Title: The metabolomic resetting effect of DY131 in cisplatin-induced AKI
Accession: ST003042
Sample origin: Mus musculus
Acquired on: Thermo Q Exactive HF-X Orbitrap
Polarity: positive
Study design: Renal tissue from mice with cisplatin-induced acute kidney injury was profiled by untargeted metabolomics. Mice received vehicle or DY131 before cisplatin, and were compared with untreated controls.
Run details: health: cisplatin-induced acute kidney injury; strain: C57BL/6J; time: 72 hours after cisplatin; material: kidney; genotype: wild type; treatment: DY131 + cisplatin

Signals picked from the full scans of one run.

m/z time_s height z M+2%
840.5 285 2.7e5 1 -
298.1 285 2.6e5 - -
155.0 285 2.4e5 - -
855.2 285 2.3e5 - -
163.1 285 2.3e5 - -
870.5 285 1.8e5 - -
172.1 285 1.1e5 - -
288.2 285 9.7e4 - -
710.4 285 8.4e4 - -
689.9 285 8.0e4 - -
666.4 285 7.9e4 - -
388.0 285 7.5e4 - -
578.3 285 7.2e4 - -
622.4 285 7.0e4 - -
645.9 285 7.0e4 - -
386.2 285 3.8e4 - -
855.5 286 2.8e5 1 -
827.2 286 2.1e5 - -
192.1 286 2.0e5 - -
229.2 286 1.9e5 - -
158.1 286 1.7e5 - -
83.1 286 1.4e5 - -
320.1 286 1.1e5 - -
885.5 286 8.2e4 - -
668.2 286 8.0e4 - -
646.4 286 4.8e4 - -
130.1 287 3.8e5 - -
870.2 287 2.4e5 1 -
202.1 287 1.5e5 - -
856.2 288 1.8e5 - -
856.9 288 1.6e5 - -
885.9 288 9.3e4 - -
679.1 291 1.6e5 - -
899.2 291 1.6e5 - -
899.5 293 1.5e5 - -
88.1 293 1.3e5 - -
257.1 295 3.7e5 - -
117.7 295 2.0e5 - -
190.1 296 2.2e5 - -
176.1 296 2.0e5 - -
199.0 297 2.9e5 - -
306.1 297 1.6e5 - -
328.1 298 5.8e4 - -
276.2 299 3.6e5 - -
89.0 299 1.9e5 - -
247.2 299 1.4e5 - -
112.1 300 3.3e5 - -
271.1 300 2.2e5 - -
255.1 300 1.6e5 - -
342.2 300 8.5e4 - -
159.0 300 8.0e4 - -
98.1 300 6.6e4 - -
293.1 300 6.4e4 - -
177.1 300 6.0e4 - -
232.1 300 5.4e4 - -
310.1 300 3.0e4 - -
228.1 301 1.2e5 - -
200.0 301 8.7e4 - -
948.2 301 7.3e4 - -
158.1 301 6.0e4 - -
320.1 301 5.8e4 - -
307.1 301 5.3e4 - -
313.1 301 3.5e4 - -
117.1 302 3.2e5 - -
202.1 302 2.0e5 - -
115.1 302 4.1e4 - -
99.1 303 4.2e5 - -
977.6 303 7.9e4 1 -
256.2 303 5.7e4 - -
962.6 303 3.5e4 - -
770.6 303 3.1e4 - -
206.1 304 3.9e5 - -
200.1 304 1.6e5 - -
241.0 304 1.3e5 - -
85.1 304 1.2e5 - -
201.0 304 1.0e5 - -
239.1 304 9.8e4 - -
298.1 304 7.0e4 - -
180.0 304 6.7e4 - -
889.5 304 6.2e4 - -
978.2 304 5.5e4 - -
992.6 304 5.3e4 - -
933.2 304 5.0e4 - -
992.2 304 4.8e4 - -
249.1 304 3.6e4 - -
260.1 304 2.5e4 - -
234.1 305 1.5e5 - -
323.0 305 9.6e4 - -
237.1 305 8.4e4 - -
341.2 305 7.7e4 - -
124.1 305 4.1e4 - -
194.1 305 2.6e4 - -
146.1 306 4.6e4 - -
991.9 306 4.5e4 - -
760.0 306 3.9e4 - -
189.1 307 1.4e5 - -
138.1 307 2.4e5 - -
963.9 307 5.3e4 - -
979.3 307 5.2e4 - -
978.9 307 5.0e4 - -
964.6 307 4.9e4 - -
1021.9 307 4.8e4 - -
1021.3 307 4.6e4 1 -
792.7 307 4.6e4 - -
95.1 307 4.4e4 - -
1006.6 307 3.9e4 - -
297.0 307 3.3e4 - -
74.0 307 2.1e4 - -
111.1 308 3.8e5 - -
122.1 308 2.4e5 - -
185.0 308 1.1e5 - -
339.0 308 1.1e5 - -
226.2 308 9.3e4 - -
1007.3 308 6.0e4 1 -
175.0 308 5.9e4 - -
1007.9 308 5.1e4 - -
993.6 308 5.1e4 - -
781.8 308 5.0e4 1 -
1036.3 308 4.7e4 - -
210.0 308 4.1e4 - -
825.6 308 3.9e4 - -
814.6 308 3.5e4 - -
771.0 308 3.3e4 1 -
782.0 308 2.4e4 - -
215.1 309 2.3e5 - -
1023.3 309 7.0e4 - -
803.9 309 6.1e4 1 -
212.1 309 5.9e4 - -
232.0 309 5.6e4 - -
993.3 309 5.2e4 - -
1008.6 309 5.1e4 - -
236.1 309 5.0e4 - -
248.0 309 4.5e4 - -
815.8 309 4.4e4 - -
1036.6 309 4.3e4 - -
110.1 309 4.1e4 - -
213.1 309 3.3e4 - -
311.0 309 3.2e4 - -
260.1 310 3.4e5 - -
1021.6 310 7.8e4 1 -
155.1 310 7.7e4 - -
1037.3 310 5.7e4 - -
85.1 310 5.5e4 - -
837.2 310 4.3e4 - -
825.8 310 4.2e4 - -
836.7 310 3.9e4 - -
827.0 310 3.8e4 - -
1022.9 310 3.5e4 - -
281.0 310 3.4e4 - -
80.0 310 2.8e4 - -
288.1 311 4.1e5 1 -
101.1 311 1.2e5 - -
837.5 311 8.2e4 - -
826.7 311 6.1e4 - -
858.8 311 4.6e4 - -
848.3 311 4.4e4 - -
140.1 311 4.1e4 - -
794.0 311 3.2e4 - -
767.4 311 3.0e4 - -
869.6 311 2.2e4 - -
129.1 312 6.8e4 - -
848.0 312 6.5e4 - -
847.8 312 5.8e4 - -
723.4 312 5.1e4 - -
789.5 312 3.8e4 - -
194.1 312 3.7e4 - -
635.4 312 3.0e4 - -
227.1 312 2.7e4 - -
320.1 313 2.0e5 - -
279.0 313 1.7e5 - -
153.1 313 1.5e5 - -
836.9 313 1.1e5 1 -
263.1 313 1.0e5 - -
359.1 313 5.9e4 - -
847.6 313 4.5e4 - -
870.8 313 4.5e4 - -
256.3 313 4.4e4 - -
745.4 313 4.2e4 - -
274.2 313 4.0e4 - -
858.5 313 3.5e4 - -
84.0 314 3.9e5 - -
244.1 314 9.3e4 - -
870.5 314 3.5e4 - -
171.1 316 2.2e5 - -
230.0 316 1.7e5 - -
287.0 316 1.1e5 - -
96.0 316 7.8e4 - -
330.0 317 3.5e5 - -
814.6 318 3.6e5 - -
813.6 318 3.6e5 - -
148.0 318 2.9e5 - -
814.1 318 1.9e5 - -
94.1 318 1.0e5 - -
205.0 319 7.0e4 - -
226.1 319 2.8e5 - -
433.2 320 2.3e5 - -
106.1 320 2.2e5 - -
387.0 320 2.1e5 - -
232.2 320 1.2e5 - -
773.1 320 1.2e5 - -
100.1 321 1.1e5 - -
269.1 321 1.0e5 - -
310.1 321 1.0e5 - -
298.1 321 8.2e4 - -
254.1 321 7.7e4 - -
914.0 321 5.8e4 - -
664.0 321 5.4e4 - -
196.0 322 7.0e4 - -
159.1 323 2.6e5 - -
271.2 323 2.3e5 - -
209.1 323 1.9e5 - -
124.1 323 9.1e4 - -
359.1 323 7.3e4 - -
247.1 323 5.5e4 - -
416.0 323 4.9e4 - -
152.1 323 4.4e4 - -
276.2 324 4.0e5 - -
219.0 324 3.7e5 - -
122.1 324 2.7e5 - -
243.1 324 2.6e5 - -
318.2 324 2.2e5 - -
242.1 324 1.9e5 - -
383.1 324 1.8e5 - -
344.0 324 1.7e5 - -
391.1 324 9.4e4 - -
344.2 324 7.9e4 - -
256.3 324 4.6e4 - -
170.0 324 4.0e4 - -
180.1 324 3.6e4 - -
263.1 325 2.9e5 - -
279.0 325 1.6e5 - -
320.1 325 1.4e5 - -
407.1 325 5.9e4 - -
200.0 325 5.6e4 - -
261.1 325 5.6e4 - -
332.0 325 4.7e4 - -
194.2 325 4.3e4 - -
304.1 325 3.3e4 - -
293.2 326 6.1e4 - -
323.0 326 5.6e4 - -
147.0 327 2.4e5 - -
91.1 327 2.1e5 - -
345.0 327 8.2e4 - -
201.0 327 5.6e4 - -
257.1 327 4.6e4 - -
144.1 328 3.7e5 - -
128.1 328 2.6e5 - -
203.3 328 1.4e5 - -
154.0 328 6.0e4 - -
288.3 328 3.9e4 - -
225.1 329 7.6e4 - -
277.1 330 2.5e5 - -
155.1 330 1.3e5 - -
430.2 330 1.0e5 - -
90.1 330 5.7e4 - -
174.1 330 5.6e4 - -
139.1 330 5.0e4 - -
110.1 330 4.9e4 - -
111.1 331 3.6e5 - -
208.2 331 1.6e5 - -
98.1 331 1.1e5 - -
75.1 331 1.0e5 - -
146.0 331 7.5e4 - -
125.1 331 7.5e4 - -
299.0 331 6.3e4 - -
361.1 331 5.9e4 - -
157.1 331 2.5e5 - -
314.9 331 1.7e5 - -
70.1 331 6.5e4 - -
307.1 331 6.2e4 - -
339.1 332 1.2e5 - -
160.9 333 2.5e5 - -
156.0 334 4.2e5 - -
105.1 334 4.1e5 - -
194.0 334 3.5e5 - -
387.9 334 2.7e5 - -
201.9 334 2.6e5 - -
227.0 334 1.0e5 - -
316.9 335 2.8e5 - -
184.9 335 2.4e5 - -
376.9 335 1.0e5 - -
294.9 336 3.4e5 - -
280.9 336 2.8e5 - -
112.9 336 2.3e5 - -
378.8 336 1.9e5 - -
388.9 336 1.5e5 - -
282.9 336 1.5e5 - -
376.8 336 9.4e4 - -
296.9 336 6.0e4 - -
1018.7 337 4.0e5 - -
392.9 337 3.8e5 - -
728.8 337 3.0e5 - -
584.8 337 2.9e5 - -
488.8 337 2.0e5 - -
586.8 337 1.9e5 - -
220.9 337 1.3e5 - -
279.0 337 1.2e5 - -
114.9 337 9.1e4 - -
153.1 337 6.4e4 - -
962.7 338 4.1e5 - -
570.8 338 3.9e5 - -
472.8 338 3.3e5 - -
318.9 338 2.5e5 - -
924.8 338 2.2e5 - -
670.8 338 1.6e5 - -
964.7 338 1.0e5 - -
124.0 338 6.5e4 - -
136.5 339 1.7e5 - -
806.7 339 1.7e5 - -
274.9 339 1.6e5 - -
804.7 339 1.3e5 - -
194.9 339 1.1e5 - -
218.9 340 2.8e5 - -
330.8 340 2.0e5 - -
608.7 340 1.4e5 - -
140.1 341 1.6e5 - -
412.8 341 1.5e5 - -
246.1 341 1.2e5 - -
133.1 341 7.6e4 - -
150.9 341 4.6e4 - -
314.8 342 2.2e5 - -
370.8 342 9.4e4 - -
452.7 342 5.2e4 - -
350.9 342 4.6e4 - -
338.8 342 3.2e4 - -
74.1 342 2.5e4 - -
160.9 343 2.9e5 - -
119.1 343 9.0e4 - -
226.2 343 5.4e4 - -
298.8 343 2.9e4 - -
164.1 343 6.6e4 - -
247.1 343 5.6e4 - -
191.1 343 4.6e4 - -
279.1 343 3.5e4 - -
419.3 343 2.9e4 - -
197.0 343 2.4e4 - -
79.0 343 2.1e4 - -
165.1 344 3.4e5 - -
127.1 344 2.2e5 - -
223.1 344 4.5e4 - -
236.1 344 3.4e4 - -
159.1 345 5.7e4 - -
129.1 345 4.6e4 - -
158.1 345 3.4e4 - -
199.0 346 7.4e4 1 -
75.0 346 1.3e4 - -
208.2 347 1.7e5 - -
270.2 347 4.4e4 - -
237.2 347 3.5e4 - -
241.0 347 3.3e4 - -
236.1 347 2.9e4 - -
131.1 348 4.0e5 - -
141.1 348 1.9e5 1 -
197.1 348 1.1e5 - -
229.2 348 9.4e4 - -
164.1 348 4.0e4 - -
150.1 348 3.9e4 - -
196.0 348 2.1e4 - -
72.1 348 1.5e4 - -
217.1 349 2.7e5 - -
213.0 349 3.6e4 - -
325.1 349 2.5e4 - -
179.1 349 1.3e4 - -
268.0 350 1.3e5 - -
177.1 350 6.6e4 - -
166.1 351 7.3e4 - -
159.2 352 1.1e5 - -
269.1 352 4.5e4 - -
146.1 353 2.7e5 - -
84.1 353 2.5e5 - -
257.1 353 2.3e5 1 -
169.3 353 1.9e5 - -
145.1 353 5.8e4 - -
107.1 353 1.5e4 - -
117.1 354 2.3e5 - -
228.1 354 1.5e5 - -
256.1 354 1.2e5 - -
113.1 354 7.3e4 - -
153.1 354 5.6e4 - -
195.0 354 4.8e4 - -
291.0 354 2.8e4 - -
430.1 354 2.4e4 - -
200.1 355 2.9e5 - -
100.1 355 9.6e4 - -
267.1 355 7.5e4 - -
310.1 355 3.0e4 - -
212.2 355 2.0e4 - -
312.1 355 1.2e4 - -
186.1 356 3.7e5 - -
124.1 356 1.1e5 - -
95.1 356 5.9e4 - -
194.2 356 5.7e4 - -
403.3 356 4.3e4 - -
252.1 356 3.6e4 - -
199.2 356 3.5e4 - -
128.1 357 2.3e5 - -
97.1 357 1.4e5 - -
96.0 357 8.1e4 - -
207.1 357 7.2e4 - -
164.1 357 5.3e4 - -
